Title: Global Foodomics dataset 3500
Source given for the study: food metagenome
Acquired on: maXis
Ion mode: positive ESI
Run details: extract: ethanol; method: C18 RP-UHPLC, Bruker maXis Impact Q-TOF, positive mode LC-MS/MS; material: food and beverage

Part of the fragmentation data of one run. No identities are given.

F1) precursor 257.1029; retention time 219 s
<m_z>159.090 171.077 175.091 186.103 187.107 214.095 257.103</m_z>
<intensity>114 173 53 999 151 122 181</intensity>

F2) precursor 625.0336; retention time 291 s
<m_z>477.989 540.006 622.029 623.032</m_z>
<intensity>42 109 999 187</intensity>

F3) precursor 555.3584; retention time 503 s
<m_z>554.375 555.361</m_z>
<intensity>67 999</intensity>

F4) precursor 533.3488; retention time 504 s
<m_z>530.339 533.348</m_z>
<intensity>44 999</intensity>

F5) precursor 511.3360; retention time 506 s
<m_z>508.330 511.336</m_z>
<intensity>54 999</intensity>

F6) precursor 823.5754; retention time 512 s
<m_z>823.576</m_z>
<intensity>999</intensity>

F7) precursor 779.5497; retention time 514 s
<m_z>779.549</m_z>
<intensity>999</intensity>

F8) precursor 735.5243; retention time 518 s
<m_z>735.523</m_z>
<intensity>999</intensity>

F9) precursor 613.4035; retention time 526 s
<m_z>613.403</m_z>
<intensity>999</intensity>

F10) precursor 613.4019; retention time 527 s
<m_z>613.403 613.472</m_z>
<intensity>999 64</intensity>

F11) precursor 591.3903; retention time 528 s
<m_z>133.086 588.561 591.390</m_z>
<intensity>33 87 999</intensity>

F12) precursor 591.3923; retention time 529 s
<m_z>588.552 591.392</m_z>
<intensity>42 999</intensity>

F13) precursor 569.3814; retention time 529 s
<m_z>102.072 283.283 299.309 310.311 311.314 566.561 569.379</m_z>
<intensity>33 60 34 34 46 32 999</intensity>

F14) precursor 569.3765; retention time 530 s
<m_z>283.287 310.311 311.312 569.377</m_z>
<intensity>43 38 51 999</intensity>

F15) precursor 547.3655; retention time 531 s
<m_z>547.365 547.865</m_z>
<intensity>999 681</intensity>

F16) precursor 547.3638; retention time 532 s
<m_z>547.363 547.864</m_z>
<intensity>999 654</intensity>

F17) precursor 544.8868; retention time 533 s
<m_z>377.212 543.341</m_z>
<intensity>395 999</intensity>

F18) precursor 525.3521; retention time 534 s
<m_z>177.109 525.350</m_z>
<intensity>32 999</intensity>

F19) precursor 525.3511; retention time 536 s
<m_z>525.351</m_z>
<intensity>999</intensity>

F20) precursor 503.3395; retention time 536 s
<m_z>80.948 503.337</m_z>
<intensity>48 999</intensity>

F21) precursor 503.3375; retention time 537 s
<m_z>503.338</m_z>
<intensity>999</intensity>

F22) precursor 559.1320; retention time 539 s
<m_z>223.063 559.134</m_z>
<intensity>38 999</intensity>

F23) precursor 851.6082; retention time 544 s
<m_z>851.608</m_z>
<intensity>999</intensity>

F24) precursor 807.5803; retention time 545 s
<m_z>807.580</m_z>
<intensity>999</intensity>

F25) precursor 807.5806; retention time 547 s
<m_z>807.582</m_z>
<intensity>999</intensity>

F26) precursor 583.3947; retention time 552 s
<m_z>80.949 558.020 583.391</m_z>
<intensity>67 132 999</intensity>

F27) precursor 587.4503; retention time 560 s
<m_z>558.021 583.895 584.396 587.451</m_z>
<intensity>92 132 105 999</intensity>

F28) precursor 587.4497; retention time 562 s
<m_z>558.029 584.394 587.449</m_z>
<intensity>55 33 999</intensity>

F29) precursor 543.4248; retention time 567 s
<m_z>528.475 529.480 543.422</m_z>
<intensity>79 41 999</intensity>

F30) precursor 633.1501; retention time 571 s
<m_z>149.045 223.063 224.063 225.063 227.041 268.995 281.049 283.057 285.012 286.010 287.013 288.006 299.066 300.061 301.060 343.013 355.071 356.072 357.066 358.067 359.030 359.062 361.028 371.090 372.096 373.094 633.150</m_z>
<intensity>6 27 19 23 14 6 6 6 21 15 6 6 17 14 27 7 36 33 52 20 8 9 10 6 10 13 999</intensity>

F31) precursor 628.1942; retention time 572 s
<m_z>73.049 149.046 167.054 223.063 224.064 225.043 267.000 281.051 285.009 286.007 287.007 297.081 299.062 300.062 301.062 341.022 355.070 356.070 357.070 359.029 360.026 371.100 372.101 373.087 429.088 431.096 445.121 625.036</m_z>
<intensity>43 70 88 502 124 237 51 111 303 86 67 59 584 118 60 49 999 308 130 229 71 167 86 86 96 43 55 76</intensity>

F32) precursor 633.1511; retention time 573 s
<m_z>223.062 224.065 282.049 286.011 355.072 357.071 633.151</m_z>
<intensity>28 22 27 24 23 67 999</intensity>

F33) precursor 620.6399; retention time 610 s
<m_z>289.942 331.954 351.960 393.970 413.977 415.972 455.989 457.984 475.993 477.989 540.006 541.008 558.015 559.014</m_z>
<intensity>51 81 49 182 129 118 172 50 200 314 999 131 336 54</intensity>

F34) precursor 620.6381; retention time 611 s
<m_z>287.949 289.943 331.954 351.960 393.970 395.966 413.979 415.972 455.987 457.989 475.994 477.991 540.007 541.007 558.015</m_z>
<intensity>41 49 94 57 185 50 114 119 137 46 172 354 999 99 342</intensity>

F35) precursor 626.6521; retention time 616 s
<m_z>190.900 393.964 476.999 477.996 478.992 540.007 541.008 542.018 559.016 622.028 623.032 624.034 625.038</m_z>
<intensity>88 56 42 56 72 46 100 77 64 82 999 781 97</intensity>

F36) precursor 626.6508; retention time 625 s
<m_z>190.901 477.993 541.009 542.008 559.020 622.028 623.032 624.035 625.036</m_z>
<intensity>120 57 145 49 57 52 999 588 99</intensity>

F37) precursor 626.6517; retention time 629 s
<m_z>190.900 476.990 477.989 478.995 540.014 541.010 542.007 559.024 622.034 623.031 624.036 625.037</m_z>
<intensity>93 58 43 47 49 188 93 80 43 999 825 88</intensity>

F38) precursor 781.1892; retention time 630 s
<m_z>149.044 223.064 224.063 225.046 281.053 284.815 285.016 297.085 299.064 300.062 301.058 342.021 342.773 355.069 356.070 357.066 359.029 360.028 361.020 371.104 372.106 373.099 429.091 430.089 431.089 432.092 781.188</m_z>
<intensity>11 24 7 21 9 10 7 7 32 23 16 7 8 42 32 40 11 12 20 21 13 23 9 10 15 7 999</intensity>

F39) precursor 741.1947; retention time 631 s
<m_z>73.048 147.065 149.046 167.056 168.056 221.083 225.041 239.095 240.096 267.000 281.053 282.058 285.007 299.062 300.063 301.061 341.017 344.978 345.980 355.069 357.069 359.029 360.031 361.027 415.038 416.036 417.032 429.090</m_z>
<intensity>53 74 265 289 55 95 286 333 72 67 240 62 89 999 319 94 111 222 104 164 56 567 172 136 197 83 63 120</intensity>

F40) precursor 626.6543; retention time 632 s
<m_z>190.902 393.970 456.991 477.988 541.013 542.013 543.007 559.002 623.032 624.036 625.037</m_z>
<intensity>113 51 74 41 129 58 44 41 999 688 75</intensity>

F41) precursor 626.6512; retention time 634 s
<m_z>190.903 331.955 476.994 477.992 478.988 540.009 541.007 542.019 559.016 622.033 623.031 624.034 625.041</m_z>
<intensity>99 42 53 48 68 52 205 50 70 55 999 591 88</intensity>

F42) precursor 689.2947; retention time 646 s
<m_z>190.901 299.221 321.207 355.073 355.286 383.317 405.300 521.382 522.383 523.390</m_z>
<intensity>150 59 42 61 72 73 96 999 342 47</intensity>

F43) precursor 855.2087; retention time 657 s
<m_z>149.043 223.063 224.062 225.048 239.093 281.049 285.010 297.088 299.061 300.064 301.059 341.019 355.072 356.070 357.069 358.070 359.028 360.028 361.027 371.096 372.105 373.098 429.085 431.090 432.084 446.118 573.419 855.206</m_z>
<intensity>19 47 19 28 19 22 31 20 79 46 43 19 135 112 115 30 84 31 46 39 34 42 24 46 20 22 18 999</intensity>

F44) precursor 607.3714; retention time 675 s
<m_z>80.948 82.946 271.190 355.290 411.345 439.383 549.414 550.417</m_z>
<intensity>228 96 41 43 45 51 999 267</intensity>

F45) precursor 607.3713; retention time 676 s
<m_z>80.949 82.945 271.192 299.219 355.278 383.318 439.376 461.358 549.413 550.418 551.417 605.422</m_z>
<intensity>328 119 60 48 64 46 105 65 999 383 56 46</intensity>

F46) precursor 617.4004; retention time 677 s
<m_z>271.188 293.176 299.218 355.288 393.974 413.975 415.972 439.377 455.987 461.360 475.990 477.988 540.003 549.414 550.417 551.420 558.012</m_z>
<intensity>54 54 52 48 95 54 61 139 73 68 98 97 305 999 425 89 120</intensity>

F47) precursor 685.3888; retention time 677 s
<m_z>271.193 321.208 383.316 439.376 549.413 550.412 551.423</m_z>
<intensity>74 50 66 128 999 334 66</intensity>

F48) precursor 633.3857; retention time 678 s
<m_z>80.947 82.946 465.390 549.416 575.428 576.428 577.432 630.560</m_z>
<intensity>195 65 111 145 999 449 72 68</intensity>

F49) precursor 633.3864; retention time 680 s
<m_z>80.949 127.110 271.189 465.399 487.375 549.419 562.463 575.430 576.428 577.440</m_z>
<intensity>309 51 124 41 53 52 74 999 262 46</intensity>

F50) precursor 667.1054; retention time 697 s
<m_z>158.964 651.430 651.773 667.104</m_z>
<intensity>102 53 38 999</intensity>

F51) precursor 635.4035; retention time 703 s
<m_z>80.949 82.946 327.250 349.235 383.313 433.325 439.377 577.443 578.447 579.447</m_z>
<intensity>347 115 91 49 53 41 107 999 296 78</intensity>
